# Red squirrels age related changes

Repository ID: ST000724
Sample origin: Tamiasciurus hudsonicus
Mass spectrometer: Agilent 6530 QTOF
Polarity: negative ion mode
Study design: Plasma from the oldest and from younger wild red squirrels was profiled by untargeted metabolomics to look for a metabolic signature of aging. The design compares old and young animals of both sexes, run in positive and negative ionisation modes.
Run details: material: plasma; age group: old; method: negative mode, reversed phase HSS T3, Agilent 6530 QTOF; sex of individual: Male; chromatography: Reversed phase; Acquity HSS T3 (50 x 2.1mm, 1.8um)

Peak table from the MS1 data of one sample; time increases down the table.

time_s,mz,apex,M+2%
75,288.120,2.9e3,-
75,257.818,1.9e3,-
75,244.057,1.4e3,-
75,255.822,1.8e3,-
76,71.014,1.8e3,-
76,531.156,1.4e3,-
76,248.992,2.9e3,-
76,193.018,1.9e3,-
76,155.014,1.7e3,-
77,270.974,3.6e3,-
77,125.021,2.0e3,-
77,231.096,1.7e3,-
77,171.039,1.7e3,-
77,249.049,1.3e3,-
77,160.061,4.2e3,-
77,190.070,2.6e3,-
77,158.080,2.1e3,-
77,187.014,1.9e3,-
78,263.043,1.5e3,-
78,163.057,1.3e3,-
79,111.018,2.1e3,-
79,395.095,2.0e3,-
79,202.050,1.5e3,-
79,139.001,1.4e3,-
79,503.070,1.3e3,-
79,159.029,4.3e3,-
79,216.093,2.0e3,-
79,137.032,1.6e3,-
79,218.053,1.5e3,-
80,73.030,7.9e3,-
80,188.056,7.8e3,-
80,174.977,4.8e3,-
80,99.009,1.7e3,-
80,441.083,1.6e3,-
80,503.075,1.4e3,-
80,248.054,7.9e3,-
80,300.016,6.2e3,9
80,238.025,6.2e3,-
80,306.055,4.4e3,-
80,216.043,4.3e3,-
80,320.076,3.6e3,-
80,360.127,2.2e3,-
80,240.024,2.1e3,-
80,239.025,1.8e3,-
80,435.123,1.6e3,-
80,405.109,1.4e3,-
81,361.093,7.5e3,-
81,205.036,6.2e3,-
81,257.029,3.4e3,-
81,185.007,3.0e3,-
81,385.101,3.0e3,-
81,407.083,2.5e3,-
81,470.129,1.9e3,-
81,306.982,1.4e3,-
81,61.989,1.4e3,-
81,177.038,1.3e3,-
82,136.991,4.0e3,-
82,210.018,1.4e3,-
82,328.961,1.3e3,-
82,230.998,1.3e3,-
82,311.047,1.9e3,-
83,311.050,2.3e3,-
83,342.039,1.8e3,-
83,333.093,6.7e3,-
83,511.143,4.2e3,-
84,260.024,3.9e3,-
84,432.071,1.9e3,-
84,611.145,1.6e3,-
84,374.150,1.5e3,-
84,347.109,6.7e3,-
84,315.903,1.5e3,-
84,403.904,1.5e3,-
84,313.907,1.4e3,-
85,175.024,1.5e3,-
85,393.102,4.4e3,-
85,197.025,1.8e3,-
86,222.989,7.4e3,-
87,215.041,7.5e3,-
87,217.030,3.4e3,-
87,255.822,2.6e3,-
87,327.030,2.2e3,-
87,202.072,1.7e3,-
87,207.051,1.5e3,-
87,265.046,1.3e3,-
88,142.050,2.1e3,-
88,273.072,1.7e3,-
88,130.050,8.2e3,-
88,190.067,1.6e3,-
88,227.072,1.3e3,-
90,189.025,2.0e3,-
90,228.056,1.6e3,-
90,156.915,1.3e3,-
90,145.057,3.2e3,-
90,221.066,2.7e3,-
90,162.048,2.6e3,-
91,183.034,1.6e3,-
91,172.054,1.4e3,-
91,187.028,1.3e3,-
92,160.998,7.1e3,-
92,173.009,2.2e3,-
92,204.086,2.2e3,-
92,139.015,2.1e3,-
92,199.026,1.4e3,-
92,256.115,5.3e3,-
92,73.030,5.2e3,-
92,283.102,3.4e3,-
92,162.996,2.7e3,-
92,231.045,2.0e3,-
92,257.957,1.7e3,-
92,201.084,1.7e3,-
92,133.014,1.4e3,-
92,389.187,1.3e3,-
93,217.032,6.0e3,-
93,290.931,3.6e3,84
93,239.022,2.4e3,-
93,283.159,2.3e3,-
93,318.074,1.3e3,-
93,294.923,1.3e3,-
93,253.091,3.2e3,-
93,245.060,2.3e3,-
93,284.087,1.3e3,-
94,133.050,6.6e3,-
94,163.057,2.4e3,-
94,115.039,3.4e3,-
94,177.074,1.8e3,-
95,174.077,3.9e3,-
95,216.039,1.3e3,-
95,359.099,2.5e3,-
96,164.835,4.7e3,-
96,157.013,2.0e3,-
96,143.035,1.4e3,-
96,183.036,2.2e3,-
97,265.043,3.4e3,-
97,283.162,3.2e3,-
97,177.039,2.1e3,-
97,310.149,1.7e3,-
97,242.095,1.7e3,-
97,199.073,1.4e3,-
97,205.037,5.2e3,-
97,188.048,4.1e3,-
97,255.960,2.9e3,-
97,250.036,2.6e3,-
97,264.051,1.8e3,-
98,263.044,8.2e3,-
98,191.019,5.4e3,-
98,159.029,4.4e3,-
98,191.050,3.3e3,-
98,165.037,2.9e3,-
98,181.060,2.8e3,-
98,154.014,2.2e3,-
98,173.043,1.8e3,-
98,383.108,1.4e3,-
98,145.053,2.9e3,-
98,420.148,2.0e3,-
98,157.018,1.8e3,-
98,266.059,1.8e3,-
98,226.073,1.7e3,-
98,260.046,1.6e3,-
99,284.081,1.3e3,-
103,197.807,6.5e3,-
103,195.810,5.8e3,-
103,199.804,3.2e3,-
104,273.072,3.5e3,-
104,128.054,3.3e3,-
104,227.067,1.9e3,-
105,257.819,6.7e3,-
105,255.822,6.4e3,-
105,217.035,1.3e3,-
107,227.904,1.7e3,-
108,302.066,5.1e3,-
108,393.017,1.4e3,-
109,207.086,8.0e3,-
109,312.095,5.4e3,-
109,371.121,5.0e3,-
109,145.013,2.1e3,-
109,475.166,1.8e3,-
110,142.050,4.6e3,-
110,219.077,3.2e3,-
110,410.131,1.7e3,-
110,129.055,1.7e3,-
111,326.036,1.6e3,-
111,327.030,3.7e3,-
112,616.097,1.5e3,-
112,593.113,7.0e3,41
112,282.084,5.3e3,-
112,428.126,4.7e3,11
112,357.103,4.3e3,-
112,655.103,3.9e3,-
112,429.912,3.6e3,-
112,135.031,2.8e3,-
112,403.047,2.8e3,-
112,677.085,2.6e3,14
112,586.143,2.5e3,40
112,617.094,1.6e3,-
112,818.245,1.3e3,-
113,825.218,7.6e3,12
113,847.200,4.0e3,13
113,550.166,3.8e3,-
113,571.131,3.6e3,61
113,427.916,2.8e3,-
